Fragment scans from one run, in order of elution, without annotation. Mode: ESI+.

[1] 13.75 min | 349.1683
m=84.9596;h=100
m=102.9702;h=10
m=279.0905;h=5
m=317.1409;h=21
m=335.1519;h=91
m=336.1532;h=6

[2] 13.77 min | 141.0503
m=95.0086;h=9
m=96.9621;h=8
m=113.0187;h=74
m=127.0129;h=4
m=127.0344;h=100

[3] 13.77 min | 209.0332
m=84.9596;h=100
m=100.9582;h=4
m=102.9701;h=15
m=144.9851;h=7
m=162.9959;h=24
m=177.0067;h=7

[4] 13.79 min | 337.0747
m=127.0367;h=4
m=129.0521;h=1
m=204.0884;h=1
m=218.8661;h=2
m=219.2001;h=1
m=234.9004;h=1
m=258.8640;h=1
m=308.9039;h=1
m=322.0535;h=1
m=337.0760;h=100

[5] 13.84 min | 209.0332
m=84.9596;h=100
m=98.9865;h=4
m=100.9581;h=4
m=102.9702;h=15
m=144.9848;h=7
m=162.9958;h=23
m=177.0082;h=5

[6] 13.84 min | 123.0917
m=59.9306;h=5
m=59.9408;h=2
m=60.9381;h=6
m=76.9330;h=2
m=77.9410;h=5
m=81.0698;h=5
m=90.9485;h=2
m=93.9358;h=7
m=94.9440;h=5
m=95.9515;h=3
m=106.9434;h=41
m=107.9452;h=3
m=108.9591;h=23
m=109.9668;h=4
m=113.0187;h=2
m=118.9435;h=2
m=120.9602;h=4
m=123.0945;h=100

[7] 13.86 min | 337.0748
m=76.0271;h=1
m=127.0365;h=1
m=149.0729;h=1
m=173.0933;h=1
m=204.0898;h=1
m=218.8656;h=3
m=219.8716;h=1
m=258.8628;h=1
m=308.9009;h=2
m=337.0752;h=100

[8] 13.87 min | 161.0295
m=96.9376;h=10
m=97.0042;h=4
m=113.0188;h=14
m=114.9483;h=6
m=115.0146;h=100
m=119.0162;h=5
m=127.0346;h=40
m=129.0303;h=98
m=132.9586;h=8
m=133.0249;h=16
m=146.9734;h=8
m=147.0152;h=8
m=147.0409;h=12

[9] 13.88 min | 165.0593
m=70.9802;h=7
m=84.9596;h=100
m=91.9396;h=8
m=102.0093;h=7
m=102.9702;h=14
m=104.9483;h=34
m=105.9653;h=5
m=106.9637;h=34
m=116.9858;h=7
m=119.0189;h=6
m=120.0200;h=39
m=120.9805;h=8
m=121.0164;h=21
m=122.9587;h=6
m=134.0356;h=5
m=134.9964;h=7
m=138.0304;h=8
m=152.9693;h=7

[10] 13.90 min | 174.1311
m=84.9438;h=4
m=98.9594;h=32
m=114.9642;h=4
m=116.9667;h=3
m=117.9658;h=3
m=118.0673;h=7
m=130.9831;h=3
m=131.9819;h=4
m=132.0812;h=11
m=142.9494;h=5
m=145.9983;h=3
m=157.9985;h=3
m=159.0153;h=4
m=159.1035;h=3
m=160.0140;h=39
m=160.9609;h=9
m=161.0099;h=20
m=174.1286;h=100

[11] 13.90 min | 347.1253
m=80.9479;h=8
m=84.9597;h=10
m=159.0099;h=3
m=204.0865;h=5
m=315.1798;h=5
m=333.1424;h=4
m=347.1223;h=100

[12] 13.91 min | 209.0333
m=84.9596;h=100
m=100.9582;h=4
m=102.9702;h=14
m=120.9808;h=4
m=144.9849;h=7
m=162.9961;h=23
m=177.0075;h=6

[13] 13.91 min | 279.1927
m=80.9476;h=8
m=81.0701;h=4
m=84.9596;h=25
m=95.0855;h=4
m=149.0233;h=28
m=158.9272;h=26
m=176.9378;h=14
m=186.9228;h=16
m=204.9325;h=19
m=214.9175;h=16
m=222.9432;h=6
m=232.9273;h=100
m=233.9280;h=5
m=246.9433;h=15
m=250.9382;h=50
m=251.9383;h=4
m=264.9538;h=7
m=279.1951;h=87

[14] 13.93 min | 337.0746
m=204.0878;h=1
m=216.8863;h=1
m=218.8674;h=3
m=219.8688;h=1
m=220.8847;h=1
m=258.8620;h=1
m=308.8916;h=2
m=322.9196;h=1
m=337.0745;h=100

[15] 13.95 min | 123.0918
m=59.9306;h=5
m=60.9383;h=6
m=76.9333;h=3
m=77.9409;h=4
m=80.0494;h=2
m=81.0701;h=3
m=93.9357;h=8
m=94.9442;h=5
m=95.9510;h=3
m=106.9435;h=38
m=108.9593;h=20
m=109.9665;h=3
m=120.9592;h=4
m=123.0943;h=100

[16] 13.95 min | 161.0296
m=96.9374;h=10
m=97.0037;h=4
m=113.0188;h=13
m=114.9481;h=7
m=115.0145;h=100
m=119.0167;h=6
m=127.0345;h=42
m=129.0301;h=94
m=132.9586;h=7
m=133.0249;h=16
m=146.9733;h=9
m=147.0152;h=8
m=147.0408;h=11

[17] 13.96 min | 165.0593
m=70.9802;h=7
m=84.9596;h=100
m=91.9396;h=9
m=102.0093;h=7
m=102.9702;h=15
m=104.9483;h=34
m=106.9637;h=34
m=116.9857;h=8
m=119.0189;h=7
m=120.0200;h=41
m=120.9806;h=8
m=121.0163;h=20
m=122.9583;h=6
m=134.0355;h=6
m=134.9965;h=7
m=138.0305;h=9
m=149.0241;h=6
m=152.9694;h=8

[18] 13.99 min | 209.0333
m=84.9596;h=100
m=100.9584;h=4
m=102.9702;h=14
m=144.9848;h=7
m=162.9955;h=24
m=177.0106;h=6

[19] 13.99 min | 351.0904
m=84.9599;h=2
m=90.9762;h=4
m=103.0541;h=2
m=110.1374;h=1
m=145.0657;h=1
m=191.0162;h=4
m=204.0875;h=13
m=218.8674;h=5
m=220.8847;h=2
m=258.8585;h=2
m=274.9816;h=2
m=276.8718;h=2
m=319.0804;h=2
m=319.2212;h=3
m=322.9215;h=5
m=351.0892;h=100

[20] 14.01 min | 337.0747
m=173.0953;h=2
m=187.2233;h=1
m=204.0873;h=1
m=204.9307;h=1
m=218.8685;h=3
m=220.8804;h=1
m=258.8607;h=1
m=290.8889;h=1
m=308.8924;h=2
m=322.9160;h=1
m=337.0744;h=100

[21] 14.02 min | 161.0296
m=96.9377;h=11
m=97.0041;h=5
m=113.0187;h=15
m=114.9481;h=6
m=115.0144;h=100
m=119.0168;h=6
m=127.0344;h=44
m=129.0301;h=100
m=132.9588;h=8
m=133.0248;h=15
m=146.9735;h=9
m=147.0150;h=8
m=147.0405;h=11

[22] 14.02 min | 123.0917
m=59.9304;h=4
m=60.9380;h=6
m=76.9329;h=2
m=77.9406;h=4
m=81.0695;h=4
m=83.0599;h=2
m=90.9488;h=2
m=93.9357;h=8
m=94.9432;h=6
m=95.9514;h=2
m=106.9434;h=40
m=107.9441;h=2
m=108.9589;h=20
m=109.9664;h=3
m=118.9433;h=2
m=120.9584;h=4
m=123.0942;h=100

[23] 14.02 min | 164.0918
m=68.9822;h=19
m=72.9371;h=17
m=74.9528;h=16
m=86.9927;h=13
m=87.9715;h=18
m=88.9684;h=37
m=90.9478;h=15
m=99.9351;h=94
m=101.0083;h=44
m=104.9633;h=83
m=117.9458;h=66
m=118.9426;h=14
m=119.0189;h=100
m=131.9613;h=29
m=132.9583;h=28
m=135.9564;h=13
m=149.9725;h=15
m=150.9686;h=18

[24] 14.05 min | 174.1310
m=84.9438;h=3
m=98.9594;h=31
m=114.9638;h=4
m=116.9666;h=3
m=117.9663;h=3
m=118.0671;h=7
m=130.9819;h=3
m=131.9816;h=5
m=132.0810;h=11
m=142.9493;h=6
m=145.9974;h=3
m=157.9993;h=3
m=159.0151;h=5
m=159.1037;h=3
m=160.0140;h=41
m=160.9612;h=10
m=161.0098;h=21
m=174.1291;h=100

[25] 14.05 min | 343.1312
m=84.9592;h=4
m=95.0848;h=2
m=109.1014;h=1
m=197.2006;h=1
m=240.2315;h=21
m=241.0323;h=2
m=285.8741;h=2
m=297.8739;h=5
m=311.1556;h=7
m=311.8914;h=3
m=315.8848;h=11
m=329.1590;h=8
m=329.8982;h=4
m=343.1279;h=100

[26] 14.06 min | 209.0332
m=84.9596;h=100
m=98.9866;h=4
m=100.9583;h=4
m=102.9701;h=14
m=144.9845;h=7
m=162.9957;h=24
m=177.0075;h=6

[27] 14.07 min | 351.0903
m=84.9594;h=1
m=90.9759;h=4
m=103.0544;h=1
m=155.0595;h=1
m=191.0141;h=2
m=203.8850;h=1
m=204.0869;h=10
m=218.8662;h=3
m=220.8855;h=2
m=258.8601;h=2
m=274.9771;h=2
m=276.8723;h=2
m=282.9028;h=2
m=308.8949;h=1
m=319.1410;h=2
m=319.2220;h=3
m=322.9082;h=5
m=351.0891;h=100

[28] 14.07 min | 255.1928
m=84.9598;h=6
m=95.0859;h=3
m=109.1026;h=2
m=195.1395;h=6
m=196.9202;h=10
m=198.9297;h=2
m=203.9415;h=5
m=211.0303;h=2
m=214.9332;h=6
m=219.1017;h=4
m=223.0649;h=6
m=225.0438;h=17
m=226.9290;h=4
m=227.0239;h=5
m=240.9384;h=11
m=241.0419;h=6
m=241.9587;h=6
m=255.1953;h=100

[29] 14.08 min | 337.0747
m=195.0996;h=1
m=204.0881;h=1
m=218.8680;h=4
m=219.8682;h=1
m=220.8853;h=1
m=249.1821;h=1
m=258.8622;h=1
m=276.8777;h=1
m=297.7709;h=1
m=308.9030;h=2
m=309.8974;h=1
m=322.0552;h=1
m=322.9233;h=1
m=323.1322;h=1
m=337.0748;h=100

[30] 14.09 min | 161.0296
m=96.9375;h=11
m=113.0187;h=12
m=114.9488;h=6
m=115.0145;h=100
m=119.0167;h=5
m=127.0344;h=41
m=129.0301;h=93
m=132.9588;h=6
m=133.0246;h=14
m=146.9735;h=7
m=147.0152;h=8
m=147.0411;h=10

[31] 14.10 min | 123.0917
m=59.9303;h=4
m=60.9381;h=8
m=77.9405;h=4
m=80.0493;h=2
m=81.0695;h=4
m=90.9483;h=2
m=93.9357;h=8
m=94.9436;h=6
m=95.9502;h=2
m=106.9434;h=39
m=107.9448;h=2
m=108.9590;h=22
m=109.9666;h=3
m=111.9459;h=2
m=113.0187;h=2
m=120.9591;h=3
m=123.0942;h=100

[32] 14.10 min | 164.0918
m=68.9821;h=19
m=72.9370;h=15
m=74.9527;h=16
m=86.9926;h=12
m=87.9714;h=18
m=88.9683;h=36
m=90.9476;h=15
m=99.9350;h=87
m=101.0082;h=44
m=104.9632;h=73
m=117.9456;h=68
m=118.9426;h=13
m=119.0188;h=100
m=131.9613;h=25
m=132.9580;h=25
m=135.9563;h=12
m=149.9724;h=15
m=150.9689;h=17

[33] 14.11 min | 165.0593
m=70.9802;h=9
m=84.9596;h=100
m=91.9395;h=9
m=102.0092;h=8
m=102.9702;h=13
m=104.9482;h=36
m=104.9633;h=5
m=106.9637;h=37
m=116.9856;h=7
m=119.0188;h=7
m=120.0200;h=46
m=120.9809;h=7
m=121.0163;h=22
m=122.9578;h=7
m=134.0354;h=7
m=134.9964;h=7
m=138.0305;h=10
m=152.9691;h=8

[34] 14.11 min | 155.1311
m=60.0809;h=28
m=95.0084;h=6
m=99.0032;h=9
m=106.9434;h=27
m=108.9590;h=26
m=113.0188;h=100
m=122.9750;h=7
m=123.0034;h=10
m=124.9540;h=4
m=127.0346;h=12
m=141.0135;h=52

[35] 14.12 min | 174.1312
m=84.9437;h=3
m=98.9594;h=30
m=114.9639;h=3
m=116.9666;h=3
m=117.9661;h=3
m=118.0672;h=7
m=131.9819;h=4
m=132.0811;h=10
m=132.9789;h=2
m=142.9494;h=5
m=145.9982;h=3
m=157.9981;h=2
m=159.0157;h=4
m=159.1051;h=3
m=160.0140;h=40
m=160.9610;h=9
m=161.0100;h=20
m=174.1286;h=100

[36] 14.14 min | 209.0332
m=84.9596;h=100
m=98.9866;h=4
m=100.9585;h=4
m=102.9701;h=14
m=144.9854;h=7
m=144.9894;h=7
m=162.9956;h=24
m=177.0073;h=6

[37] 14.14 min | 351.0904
m=84.9596;h=3
m=90.9773;h=2
m=103.0549;h=1
m=145.0656;h=1
m=191.0145;h=1
m=202.8753;h=1
m=204.0867;h=7
m=218.8679;h=3
m=219.8677;h=1
m=220.8854;h=1
m=258.8607;h=1
m=263.0574;h=6
m=274.9831;h=1
m=276.8698;h=2
m=281.0699;h=2
m=319.2253;h=2
m=322.9237;h=3
m=351.0909;h=100

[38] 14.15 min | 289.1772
m=90.9766;h=25
m=201.0885;h=100
m=220.9345;h=14
m=242.9288;h=9

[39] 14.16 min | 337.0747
m=84.9595;h=1
m=144.9982;h=1
m=218.8688;h=4
m=219.8708;h=1
m=220.8852;h=1
m=234.9001;h=1
m=258.8651;h=1
m=276.8730;h=1
m=308.8914;h=3
m=309.9047;h=1
m=322.9197;h=1
m=323.1197;h=1
m=337.0746;h=100

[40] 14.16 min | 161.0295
m=96.9375;h=11
m=97.0040;h=5
m=113.0189;h=12
m=114.9484;h=6
m=115.0145;h=100
m=119.0168;h=5
m=127.0345;h=42
m=129.0301;h=95
m=132.9589;h=7
m=133.0253;h=13
m=133.0641;h=11
m=146.9735;h=7
m=147.0151;h=8
m=147.0409;h=10

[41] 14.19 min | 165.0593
m=70.9802;h=8
m=84.9596;h=100
m=91.9394;h=9
m=102.0093;h=9
m=102.9702;h=13
m=104.9482;h=38
m=106.0041;h=6
m=106.9636;h=38
m=116.9857;h=8
m=119.0186;h=8
m=120.0199;h=47
m=120.9804;h=7
m=121.0163;h=23
m=122.9577;h=6
m=134.0355;h=6
m=134.9960;h=7
m=138.0303;h=10
m=152.9691;h=9

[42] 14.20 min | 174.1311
m=84.9438;h=3
m=98.9594;h=31
m=114.9646;h=3
m=116.9671;h=3
m=117.9657;h=3
m=118.0671;h=6
m=130.9821;h=3
m=131.9821;h=4
m=132.0810;h=11
m=142.9494;h=5
m=145.9973;h=3
m=157.9982;h=2
m=159.0156;h=4
m=159.1040;h=3
m=160.0141;h=39
m=160.9609;h=9
m=161.0099;h=19
m=174.1285;h=100

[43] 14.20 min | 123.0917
m=59.9306;h=5
m=60.9382;h=7
m=76.9329;h=2
m=77.9410;h=4
m=81.0698;h=5
m=90.9488;h=2
m=93.9355;h=8
m=94.9442;h=6
m=95.9511;h=3
m=106.9435;h=40
m=108.9591;h=22
m=109.9665;h=4
m=120.9590;h=4
m=123.0940;h=100

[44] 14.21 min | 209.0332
m=84.9596;h=100
m=102.9701;h=14
m=144.9843;h=8
m=162.9957;h=24
m=177.0073;h=6

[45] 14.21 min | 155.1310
m=60.0810;h=28
m=80.9928;h=4
m=95.0082;h=5
m=99.0032;h=9
m=106.9435;h=29
m=108.9591;h=28
m=113.0188;h=100
m=122.9745;h=7
m=123.0032;h=10
m=124.9542;h=4
m=127.0343;h=12
m=141.0137;h=52

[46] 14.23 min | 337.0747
m=204.9325;h=1
m=218.8680;h=5
m=219.8704;h=1
m=220.8829;h=1
m=230.8726;h=1
m=234.8978;h=1
m=258.8589;h=1
m=276.8740;h=1
m=308.8903;h=4
m=319.8698;h=1
m=322.9153;h=2
m=337.0742;h=100

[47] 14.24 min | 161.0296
m=96.9376;h=10
m=97.0041;h=5
m=113.0187;h=13
m=114.9483;h=5
m=115.0145;h=100
m=119.0168;h=4
m=127.0345;h=41
m=129.0301;h=96
m=132.9587;h=6
m=133.0249;h=13
m=146.9736;h=8
m=147.0150;h=7
m=147.0404;h=11

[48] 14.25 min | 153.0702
m=56.9650;h=10
m=70.9804;h=19
m=84.9597;h=11
m=88.9526;h=100
m=88.9905;h=7
m=91.9402;h=6
m=104.9481;h=76
m=106.9637;h=80
m=111.0232;h=9
m=116.9470;h=8
m=118.9634;h=11
m=120.9794;h=17
m=121.0163;h=5
m=122.9582;h=7
m=125.0389;h=31
m=134.9581;h=7
m=138.9716;h=5

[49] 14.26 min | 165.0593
m=70.9803;h=9
m=84.9597;h=100
m=88.9905;h=6
m=91.9398;h=10
m=102.0094;h=9
m=102.9703;h=13
m=104.9483;h=40
m=106.9638;h=40
m=116.9859;h=8
m=119.0189;h=9
m=120.0201;h=50
m=120.9805;h=8
m=121.0164;h=23
m=122.9588;h=7
m=134.0354;h=6
m=134.9966;h=7
m=138.0307;h=11
m=152.9694;h=10

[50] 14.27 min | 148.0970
m=84.9596;h=100
m=88.0756;h=4
m=102.9702;h=15
m=121.0276;h=5

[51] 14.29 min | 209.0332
m=84.9597;h=100
m=100.9584;h=4
m=102.9702;h=15
m=144.9852;h=7
m=162.9954;h=24
m=177.0077;h=6

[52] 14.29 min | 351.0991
m=71.9576;h=19
m=90.9762;h=60
m=145.0620;h=19
m=204.0872;h=100
m=217.8249;h=57
m=218.8680;h=70
m=220.8838;h=39
m=258.8604;h=35
m=274.9785;h=20
m=276.8607;h=26
m=282.8977;h=27
m=319.0750;h=23
m=319.2233;h=38
m=322.9234;h=68

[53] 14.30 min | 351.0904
m=90.9760;h=3
m=145.0608;h=1
m=172.8430;h=1
m=191.0154;h=1
m=204.0867;h=5
m=218.8685;h=3
m=220.8861;h=2
m=274.9673;h=1
m=276.8747;h=1
m=308.8977;h=1
m=319.2188;h=2
m=322.9086;h=4
m=323.9118;h=1
m=337.2283;h=2
m=351.0895;h=100

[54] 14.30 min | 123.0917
m=59.9306;h=4
m=60.9382;h=6
m=76.9334;h=2
m=77.9410;h=4
m=80.0493;h=2
m=81.0701;h=4
m=83.0608;h=2
m=90.9488;h=2
m=93.9356;h=7
m=94.9432;h=5
m=95.9509;h=2
m=106.9436;h=36
m=108.9591;h=21
m=109.9668;h=3
m=120.9592;h=4
m=123.0940;h=100

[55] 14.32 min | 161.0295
m=96.9374;h=10
m=97.0040;h=5
m=113.0189;h=14
m=114.9486;h=6
m=115.0145;h=100
m=119.0170;h=5
m=127.0345;h=41
m=129.0301;h=94
m=132.9586;h=6
m=133.0249;h=15
m=146.9736;h=8
m=147.0149;h=8
m=147.0404;h=10

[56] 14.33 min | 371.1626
m=60.0811;h=19
m=73.0468;h=5
m=84.9598;h=1
m=90.9767;h=2
m=91.0573;h=5
m=107.0519;h=7
m=149.0647;h=1
m=235.1389;h=1
m=268.9774;h=2
m=282.2812;h=1
m=282.9935;h=3
m=285.0092;h=5
m=335.2205;h=2
m=339.1842;h=3
m=357.2563;h=1
m=371.1643;h=100

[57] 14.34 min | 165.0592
m=70.9801;h=10
m=84.9596;h=100
m=91.9395;h=10
m=102.0093;h=9
m=102.9701;h=14
m=104.9482;h=41
m=106.0039;h=6
m=106.9636;h=42
m=116.9856;h=7
m=119.0188;h=8
m=120.0199;h=50
m=120.9803;h=8
m=121.0163;h=25
m=122.9578;h=8
m=134.0356;h=7
m=134.9961;h=7
m=138.0304;h=11
m=152.9689;h=10

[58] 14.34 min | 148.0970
m=84.9597;h=100
m=88.0757;h=5
m=102.9702;h=15
m=121.0277;h=7

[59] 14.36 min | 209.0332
m=84.9596;h=100
m=100.9582;h=5
m=102.9701;h=14
m=144.9847;h=7
m=162.9955;h=24
m=177.0069;h=6

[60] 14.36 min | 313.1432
m=91.0541;h=100
m=149.0232;h=52
m=281.0535;h=6
m=283.0292;h=7
m=299.0613;h=46
m=300.0620;h=5

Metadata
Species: Mus musculus
Acquired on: Q Exactive HF
Study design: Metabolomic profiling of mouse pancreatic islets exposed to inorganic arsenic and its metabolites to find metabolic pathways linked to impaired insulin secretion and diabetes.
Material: pancreatic islets
Data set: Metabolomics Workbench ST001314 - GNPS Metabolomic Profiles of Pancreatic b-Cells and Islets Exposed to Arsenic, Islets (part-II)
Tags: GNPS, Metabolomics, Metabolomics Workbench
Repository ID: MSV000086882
